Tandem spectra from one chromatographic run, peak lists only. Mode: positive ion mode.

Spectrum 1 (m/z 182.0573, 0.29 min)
mass;abundance
182.0567;100
136.0766;32
165.0536;23
119.0451;9
123.0424;6
166.0876;6
164.1083;4
147.0461;4
152.0413;3
91.0536;3
108.9956;2
164.0571;2
105.0032;2
161.0236;2
121.0635;2
82.0102;2
164.9856;2
126.0752;2
79.0538;1
119.0087;1
124.0456;1
128.0254;1
82.9943;1
136.0059;1
140.0921;1
149.9890;1
95.0495;1
157.0289;1
97.0289;1
138.0662;1
162.0507;1
166.0602;1
167.0342;1
145.0547;1
171.0428;1
85.0270;1

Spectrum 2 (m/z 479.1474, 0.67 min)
mass;abundance
251.0692;100
166.0869;26
269.0779;20
252.0718;15
120.0798;13
259.0426;10
147.0462;4
284.0912;3
270.0800;3
297.0948;2
243.0479;2
167.0856;2
211.0785;2
160.0778;2

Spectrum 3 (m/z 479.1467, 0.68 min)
mass;abundance
251.0689;100
166.0859;28
120.0798;18
269.0797;16
252.0709;16
259.0437;14
261.0598;5
229.0878;3
230.0861;3
260.0464;3
136.0380;3
167.0884;3
177.0564;3
121.0829;3
270.0900;2
160.0755;2
179.0752;2
258.0331;2

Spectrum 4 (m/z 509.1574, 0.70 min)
mass;abundance
281.0806;100
251.0666;37
177.0546;24
299.0917;19
166.0860;17
120.0823;15
287.1097;10
245.1131;10
269.0796;10
289.0924;10
282.0812;9
265.0825;8
191.1190;8
145.0278;8
144.1024;8
311.1093;7
267.0993;5
259.0938;5
270.0770;5
202.0725;5
219.1331;5
227.0338;4
275.1104;4
346.0833;4
162.0566;4
127.0416;4
193.0488;4
182.0782;4
260.0951;4
85.0278;4
129.1034;4
148.0515;4
156.0674;4
235.1273;4
382.2135;4
217.1574;3

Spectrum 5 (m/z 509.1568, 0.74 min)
mass;abundance
281.0801;100
251.0698;44
166.0853;27
311.1102;25
282.0800;21
299.0898;21
177.0514;19
120.0820;18
265.0846;15
229.0872;14
191.1181;11
160.0740;9
269.0835;8
509.1515;8
259.0965;7
144.1042;6
287.1113;6
219.1363;6
275.0685;5
245.1172;5
260.1010;5
85.0280;5
351.0628;5
252.0770;4
387.0938;4
207.0648;4
116.0698;4
105.0355;4
151.0420;4
227.0937;4
154.0878;4
191.0706;3
286.0901;3
261.0529;3
266.0861;3
145.0495;3

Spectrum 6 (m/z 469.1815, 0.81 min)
mass;abundance
469.1809;100
229.0864;74
221.1279;38
243.1010;22
176.0731;14
160.0755;12
425.1916;11
166.0863;10
245.1156;10
191.1162;8
175.0358;7
189.0546;7
120.0825;7
426.1980;6
259.0414;6
127.0355;6
467.1764;6
140.0720;5
158.0584;5
177.0716;5
200.0889;5
230.0856;4
309.6917;4
148.0383;4
383.1762;4
222.1345;4
148.0847;4
147.0449;4
162.0558;4
305.0803;4
137.0473;3
221.2001;3
163.1510;3
211.0753;3
277.1276;3
337.0512;3

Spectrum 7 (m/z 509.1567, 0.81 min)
mass;abundance
281.0803;100
251.0688;47
160.0764;22
191.1200;21
299.0925;21
229.0858;18
166.0863;16
259.0967;15
265.0832;13
207.0672;13
282.0834;12
148.0779;12
252.0712;11
120.0834;10
177.0530;10
200.0924;9
269.0783;8
175.0365;8
311.1105;8
147.0436;6
201.0556;6
145.0285;6
192.1190;5
262.1414;5
116.0707;5
260.1036;5
494.1641;5
106.0369;5
492.4039;5
121.0840;4
275.0548;4
85.0261;4
154.0885;4
231.0894;4
289.0827;4
297.0627;4

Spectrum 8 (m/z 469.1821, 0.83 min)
mass;abundance
469.1835;100
229.0862;88
243.1029;32
221.1279;26
176.0716;19
245.1156;19
116.0714;17
425.1828;13
160.0779;12
426.2021;10
222.1364;9
191.1175;8
467.1768;7
177.0729;6
214.0622;6
178.0855;6
147.0417;5
148.0767;5
175.0393;5
127.0387;5
175.0611;5
244.1035;5
203.1414;5
309.6857;5
145.0483;5
192.1189;4
201.0549;4
85.0256;4
173.0900;4
196.0996;4
150.0512;4
213.0564;4
230.0945;4
220.1198;4
183.0736;4
205.0600;4

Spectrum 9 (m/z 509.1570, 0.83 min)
mass;abundance
281.0792;100
251.0691;68
160.0760;29
282.0819;26
191.1194;17
269.0800;17
177.0572;15
200.0932;14
299.0923;12
265.0874;9
261.1063;8
245.1213;7
166.0866;7
259.0924;7
229.0875;7
311.1153;7
509.1562;7
230.0932;6
148.0737;6
267.1030;6
309.1026;5
189.0515;5
260.0968;5
227.0908;5
207.0668;5
117.0333;5
237.0302;5
116.0698;4
154.0891;4
85.0289;4
353.0448;4
105.0305;4
213.0626;4
192.1210;4
266.0880;4
345.2451;4

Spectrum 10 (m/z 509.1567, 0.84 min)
mass;abundance
281.0790;100
251.0693;49
299.0897;26
282.0810;17
177.0524;16
160.0771;11
127.0392;11
269.0785;10
265.0789;10
191.1187;9
252.0710;7
185.0416;7
259.1004;7
270.0831;7
289.0862;6
229.0853;6
345.2451;6
207.0674;5
159.0447;5
120.0782;5
167.0695;5
188.0355;4
151.0409;4
261.1023;4
283.0807;4
322.1052;4
217.0542;4
273.0912;4
244.1057;4
506.2740;4
266.0869;4
277.0580;4
349.1412;4
161.0789;3
268.0408;3
245.1216;3

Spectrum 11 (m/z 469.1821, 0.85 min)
mass;abundance
469.1812;100
229.0877;74
243.1021;30
221.1304;25
176.0720;14
425.1882;14
245.1166;8
244.1069;6
189.0537;6
203.1377;6
201.0545;5
222.1296;5
132.1025;5
231.0478;4
155.0873;4
310.7012;4
243.0492;4
128.0681;4
161.0485;4
130.0830;4
131.0502;4
173.0590;4
166.0957;3
147.1065;3
147.0453;3
286.0958;3
127.0394;3
160.0788;3
150.0522;3
187.0380;3
176.0484;3
200.0950;3
230.0907;3
209.0973;3
259.0432;3
150.0885;3

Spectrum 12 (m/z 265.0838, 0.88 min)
mass;abundance
265.0814;100
105.0316;22
85.0290;14
178.0924;14
145.0519;14
163.0353;12
96.0825;10
155.0406;10
119.0490;10
85.0639;10
131.0546;9
247.0310;9
111.0411;9
161.0051;9
166.0496;9
170.0927;8
205.0359;8
257.1186;8
86.0955;8
105.0903;8
98.0353;8
103.0597;8
127.0383;8
122.0614;8
150.0876;8
146.9969;7
182.0345;7
246.0985;7
141.0748;7
142.9331;7
219.1097;7
121.0393;6
175.0794;6
83.0493;6
140.9829;6
240.0127;6

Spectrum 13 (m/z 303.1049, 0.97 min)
mass;abundance
303.1040;100
301.1275;28
243.1063;14
229.0816;11
143.0297;10
116.0681;8
173.0934;8
127.0368;8
177.0515;8
182.0826;7
144.1003;7
91.0574;6
105.0301;6
137.0265;6
245.0526;6
142.0847;6
294.0151;5
185.1247;5
85.0267;5
180.0980;5
185.0392;5
219.1381;4
230.0843;4
265.1238;4
117.0670;4
159.0453;4
244.1062;4
210.0990;4
227.0341;4
245.1181;4
136.0770;4
145.0218;4
153.0463;4
201.1164;4
79.0547;4
140.0654;4

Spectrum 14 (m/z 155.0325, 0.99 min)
mass;abundance
137.0245;100
155.0341;69
109.0643;12
95.0473;5
86.0977;5
126.0601;5
101.0385;3
138.0271;3
153.0701;3
136.9897;3
149.0318;3

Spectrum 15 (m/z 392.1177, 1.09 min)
mass;abundance
127.0389;100
143.0338;61
125.0230;32
163.0414;18
145.0507;12
392.1196;11
390.1786;9
84.0789;9
347.1316;9
376.2320;8
375.0844;7
144.0388;7
308.1699;7
169.0502;7
193.0522;6
290.1637;6
390.1165;6
137.0600;5
144.0639;5
374.2195;5
109.0327;5
123.0462;5
234.9897;4
207.0670;4
231.0495;4
116.0714;4
124.0400;4
217.0405;4
279.0487;4
272.0852;4
105.0110;4
281.0435;4
85.0286;4
160.0963;4
235.0491;3
340.0735;3

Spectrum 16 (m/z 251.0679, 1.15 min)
mass;abundance
251.0684;100
105.0326;43
86.0974;21
150.0930;19
127.0388;18
234.1447;16
162.0915;15
196.0677;14
249.0750;11
97.0266;10
136.0573;10
87.0456;9
85.0286;8
84.0778;8
186.0218;8
142.0532;8
195.0713;8
244.1487;8
87.0145;8
160.0394;8
233.1026;8
242.2023;8
89.1062;8
99.0429;8
144.0779;7
180.1014;7
98.0594;7
116.0641;7
129.0466;7
146.0621;7
220.0207;7
237.1116;7
128.0682;7
204.0453;7
232.0956;7
111.0002;6

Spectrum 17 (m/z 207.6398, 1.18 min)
mass;abundance
129.1010;100
179.0519;82
206.0459;78
178.0507;64
132.0440;63
160.0398;47
148.0780;41
193.0765;39
84.0815;34
192.0681;26
198.1701;26
146.0637;26
178.0792;25
128.0204;24
179.1259;23
86.0935;22
165.0442;22
194.0708;22
99.0951;20
98.9735;19
143.0181;19
161.0802;19
165.1329;19
177.0103;19
198.0734;19
83.0480;18
121.0679;18
85.0845;18
132.9790;18
160.0839;18
166.0570;18
108.0830;17
111.0432;17
130.0665;16
151.0798;16
112.0885;16

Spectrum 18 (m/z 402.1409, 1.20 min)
mass;abundance
280.0826;100
154.0511;89
298.0938;76
136.0394;54
402.1408;49
400.1607;14
281.0857;11
177.0560;10
299.0963;9
155.0531;8
152.1075;6
121.0643;5
268.0830;5
137.0440;5
282.0849;4
127.0392;3
124.0408;2
316.1139;2

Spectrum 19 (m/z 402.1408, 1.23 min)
mass;abundance
154.0508;100
280.0825;76
136.0390;65
402.1443;58
298.0927;52
268.0824;14
316.1137;13
281.0837;9
124.0390;8
177.0554;7
155.0557;7
299.0974;7
137.0424;5
106.0287;4
250.0710;3
156.0568;2

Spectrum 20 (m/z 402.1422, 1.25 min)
mass;abundance
154.0508;100
280.0825;82
136.0394;73
402.1425;53
298.0931;53
316.1131;16
281.0861;12
155.0538;11
137.0419;9
124.0393;6
268.0791;5
299.0948;5
177.0549;4
127.0385;3
85.0283;3
99.0440;2

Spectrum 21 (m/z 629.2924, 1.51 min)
mass;abundance
265.1551;100
177.0548;71
266.1584;15
145.0277;12
178.0574;8
248.1270;5
117.0326;2
267.1606;2

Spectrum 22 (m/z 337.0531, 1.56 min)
mass;abundance
337.0531;100
156.1386;31
174.1484;21
262.0710;5
231.0500;4
157.1407;4
215.0200;3
222.0762;3
127.0399;3
290.0648;2
175.1342;2
177.0529;2
318.0646;2
319.0481;2
143.1236;2
208.0916;2
281.1732;2
263.0755;2
142.0857;2
292.0688;2
82.0660;2
178.0454;2
229.0850;2
207.0692;2
232.0563;2
289.1130;2
321.1509;2
335.1063;2
105.0343;2
318.1360;2
188.9827;2
322.0974;2
322.1372;2
213.1117;1
99.0417;1
317.1017;1

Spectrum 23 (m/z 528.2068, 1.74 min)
mass;abundance
528.2086;100
160.0966;71
322.1500;50
201.1613;14
526.3138;14
177.0562;11
208.0967;10
207.0661;9
525.2416;8
323.1509;8
323.1268;7
526.1890;6
364.1027;6
204.0670;5
289.0618;5
161.1036;5
175.1088;4
512.1921;4
281.0908;4
219.1733;4
509.1782;3
353.2163;3
508.3152;3
144.0693;3
299.0968;3
525.1636;3
263.1040;3
291.0988;3
135.1121;3
310.2502;3
274.0685;3
287.1022;3
145.1016;3
364.2733;3
245.0629;3
258.1059;3

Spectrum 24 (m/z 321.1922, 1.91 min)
mass;abundance
177.0533;100
321.1942;88
145.0282;27
304.0764;17
278.1016;17
262.0671;16
290.0685;15
232.0662;14
204.0668;12
289.0568;11
149.0224;10
178.0560;10
220.0591;10
234.0735;10
149.0587;9
281.0788;9
259.0959;9
117.0322;8
229.0480;7
299.0946;7
263.0760;7
201.1016;7
134.0349;7
286.0886;7
176.0294;7
194.1159;6
135.0458;6
164.0396;6
291.0741;6
200.0907;6
233.0890;6
128.1183;5
271.0465;5
107.0844;5
206.0825;5
213.0545;5

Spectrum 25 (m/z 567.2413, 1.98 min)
mass;abundance
567.2432;100
481.2061;69
259.1188;51
439.1830;21
482.2073;14
127.0394;13
230.0913;11
302.1255;10
277.1280;9
284.1135;9
299.1157;8
195.1048;7
260.1202;6
177.0542;6
463.1946;6
421.1796;5
565.1589;5
202.0985;5
287.1223;4
281.1014;4
303.1236;4
357.1168;4
145.0267;4
229.0853;4
283.0608;4
132.0448;3
379.1646;3
285.1173;3
231.0499;3
189.0397;3
145.0541;3
446.1651;3
207.0671;3
109.0290;3
564.2794;3
231.0806;3

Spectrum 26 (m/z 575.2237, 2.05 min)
mass;abundance
207.0654;100
575.2234;100
175.0387;48
557.2137;43
189.1024;32
207.1119;28
176.0698;22
147.0443;17
146.0604;17
208.0700;16
558.2162;13
177.0542;8
119.0497;8
208.1178;7
349.1412;6
190.1047;6
249.1205;5
148.0762;5
345.2413;5
164.0691;4
352.1211;4
188.0938;4
514.1713;4
369.1158;4
176.0397;4
158.0591;4
313.0730;3
573.2642;3
243.1723;3
559.2153;3
351.1091;3
209.0732;3
81.0334;2
515.1797;2
259.0974;2
573.2975;2

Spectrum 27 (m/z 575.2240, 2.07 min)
mass;abundance
207.0657;100
575.2269;97
189.1035;37
175.0388;34
557.2115;30
207.1123;25
146.0610;24
177.0568;23
349.1413;18
176.0693;18
558.2208;17
345.2407;12
208.0681;12
308.1864;10
147.0440;9
164.0660;7
329.0611;7
299.0534;7
573.2363;7
351.1082;6
514.1713;6
148.0754;6
559.2310;5
145.0271;5
572.2438;5
188.0898;5
127.0388;5
81.0307;5
323.0919;5
243.1691;5
188.0712;4
193.0507;4
150.0892;4
151.1111;4
352.1101;4
346.2425;4

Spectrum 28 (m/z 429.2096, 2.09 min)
mass;abundance
429.2110;100
427.1939;46
287.1082;5
385.1819;5
129.0536;4
85.0286;4
147.0651;3
127.0382;3
247.1309;3
383.1625;2
427.2564;2
121.1023;2
147.1183;2
207.1019;2
97.0662;2
81.0714;1
83.0499;1
185.1224;1
165.0914;1
145.0461;1
159.1180;1
249.1430;1
288.1186;1
250.1507;1
165.1278;1
327.0773;1
151.0385;1
248.1374;1
269.2181;1
309.1171;1
203.0596;1
179.1050;1
207.0640;1
163.0677;1
233.1143;1
386.1810;1

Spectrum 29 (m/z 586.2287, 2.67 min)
mass;abundance
586.2279;100
380.1696;74
218.1181;42
207.0665;29
381.1737;14
175.0386;14
273.0668;10
147.0449;8
174.0913;7
272.0632;7
327.1558;7
271.0605;6
200.1097;5
219.1235;5
299.2626;4
228.1022;4
274.0703;4
336.1454;4
119.0483;4
382.1792;4
437.1255;4
287.1292;3
380.1198;3
85.0634;3
127.0381;3
263.1266;3
133.1009;3
153.0541;3
260.1284;3
584.2423;3
208.0650;3
149.0966;3
177.0568;3
231.0488;3
259.1003;2
565.2205;2

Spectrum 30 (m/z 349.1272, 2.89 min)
mass;abundance
349.1274;100
245.1149;50
126.9996;12
207.0642;12
246.1200;9
175.0390;5
219.1153;4
119.0467;3
347.0752;3
147.0439;3
330.2712;3
85.0641;3
331.1601;3
347.1252;2
166.0684;2
161.0987;2
83.0474;2
291.1453;2
332.0534;2
123.0559;2
142.0887;2
161.1281;2
347.2791;2
119.0857;2
177.0564;2
207.9422;2
139.1056;2
294.2379;2
167.0679;2
122.1072;1
182.0885;1
101.0229;1
157.0998;1
181.0833;1
300.0940;1
306.1148;1

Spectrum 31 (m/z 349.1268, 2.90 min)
mass;abundance
349.1281;100
245.1156;55
246.1191;9
207.0649;5
347.0862;5
182.0828;5
347.1169;3
164.0748;3
127.0029;3
177.0549;3
229.0887;3
123.0481;2
219.1171;2
247.0885;2
209.0835;2
186.0936;2
330.2656;2
199.0785;2
261.0562;2
347.2759;2
97.0277;2
332.0832;2
147.0463;2
167.0682;2
192.0754;2
123.1170;2
281.1156;2
304.0493;2
283.0926;2
303.1226;2
341.1017;2
159.1196;2
195.0256;2
216.0308;2
146.0583;1
168.0751;1

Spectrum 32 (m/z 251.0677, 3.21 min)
mass;abundance
251.0679;100
195.0676;25
158.9977;23
226.9874;16
119.0870;15
175.0770;15
109.0638;14
123.0469;14
206.1258;14
109.1027;13
122.0668;13
179.1024;13
98.9730;12
233.0750;12
128.0426;12
127.0778;11
115.0551;11
145.0490;11
206.0463;11
230.0565;11
191.1081;10
195.0999;10
181.1098;10
111.0059;9
244.9960;7
212.0961;7
219.0236;7
245.8208;4
187.8189;4

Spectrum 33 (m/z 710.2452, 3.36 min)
mass;abundance
177.0557;100
207.0666;75
500.1562;44
694.2543;43
326.1400;42
153.0539;42
468.1316;37
175.0362;27
271.1324;25
530.1714;19
109.0266;19
293.0829;18
501.1498;16
288.0915;15
145.0298;14
265.0872;14
251.0703;14
305.1116;14
231.1060;13
233.1216;13
353.1061;12
147.0442;12
321.0778;11
163.0761;11
707.3529;11
289.1362;11
294.0912;11
145.0639;11
186.0918;10
696.2620;10
171.1185;10
189.1272;10
263.0647;10
250.0599;10
470.1286;10
365.1052;10

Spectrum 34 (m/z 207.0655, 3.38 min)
mass;abundance
207.0631;100
175.0371;69
147.0419;64
119.0491;40
179.0722;31
91.0555;28
163.0375;20
161.0757;14
149.0207;13
148.0564;12
179.1219;12
81.0735;11
197.0064;10
126.0703;9
131.0821;9
160.0374;9
120.0567;9
135.0406;9
158.0459;8
121.1003;8
188.0341;8
150.0258;8
189.1642;8
164.0471;7
149.0593;6
173.0118;6
174.9728;6
191.0690;6
137.0923;4
191.1444;4

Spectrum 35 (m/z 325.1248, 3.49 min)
mass;abundance
325.1255;100
239.0707;10
285.1112;5
307.0944;5
292.0700;5
297.1139;4
259.0943;4
265.0844;4
205.0629;4
255.0680;4
271.0957;4
241.0501;3
225.0954;3
194.0696;3
250.0636;3
217.0487;3
293.0726;3
237.0903;3
203.0361;3
222.0646;3
310.0827;2
233.0603;2
240.0766;2
173.0589;2
211.0743;2
165.0689;2
153.0681;2
151.1106;2
202.0596;2
219.0795;2
175.0398;2
189.0533;2
183.0788;2
213.0523;2
226.0672;2
309.0756;2

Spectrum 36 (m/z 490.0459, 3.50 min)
mass;abundance
242.0376;100
490.0468;19
243.0419;16
162.0254;10
227.0157;6
177.0222;4
404.0597;3
265.0374;3
259.0498;3
200.0317;3
244.0459;2
325.0477;2

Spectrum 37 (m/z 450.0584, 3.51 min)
mass;abundance
288.0353;100
450.0627;22
289.0376;17
273.0165;16
269.1268;14
149.1063;7
121.0794;6
145.0209;6
274.0187;6
189.1306;5
127.0169;5
271.0826;5
242.0367;5
267.1469;5
119.0618;5
111.0229;5
121.0462;5
177.0941;5
283.0627;5
133.0771;5
177.0239;5
124.0152;4
132.0640;4
235.0551;4
245.0855;4
269.1840;4
195.0183;4
199.0250;4
209.0344;4
230.0038;4
249.0167;4
333.0651;4
191.1071;3
151.1192;3
203.1112;3
346.0647;3

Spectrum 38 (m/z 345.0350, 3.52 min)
mass;abundance
345.0354;100
312.0067;38
314.9929;22
287.0034;18
330.0144;11
284.0185;7
313.0115;6
310.9987;4
315.9994;3
256.0257;3
268.9957;2
331.0166;2
148.0262;2
288.0046;2
149.0325;2
271.9837;2
241.0071;2
296.9871;1
213.0146;1
151.0112;1
138.9765;1
285.0201;1
301.0190;1
283.0040;1
329.0049;1
135.9916;1

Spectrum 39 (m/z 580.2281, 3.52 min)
mass;abundance
580.2289;100
332.2203;12
314.2151;10
296.2041;8
127.0158;5
317.0317;4
333.2209;3
278.1954;3
349.0752;3
332.0526;3
159.0008;2
315.2146;2
109.0818;2
297.2120;2
562.2339;2
260.1886;2
303.0238;2
85.0140;2
536.2524;1
135.0925;1
318.0396;1
578.2078;1
189.0212;1
577.1920;1
177.0214;1
279.1989;1
231.0083;1
356.2103;1
123.0942;1
90.0394;1
160.0454;1
79.0398;1
578.0690;1
314.0923;1
187.0340;1
248.1907;1

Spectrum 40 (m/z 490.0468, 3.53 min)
mass;abundance
177.0231;100
145.0025;23
242.0378;14
178.0264;11
117.0114;5
146.0047;4
490.0458;3
259.0506;3
149.0310;2
265.0372;2

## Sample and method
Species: Citrus sinensis
Mass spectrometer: maXis 4G
Preparation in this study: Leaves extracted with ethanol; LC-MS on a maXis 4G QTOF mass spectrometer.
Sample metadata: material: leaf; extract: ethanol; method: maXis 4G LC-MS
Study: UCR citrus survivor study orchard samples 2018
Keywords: citrus, greening, HLB, leaf, orchard, florida
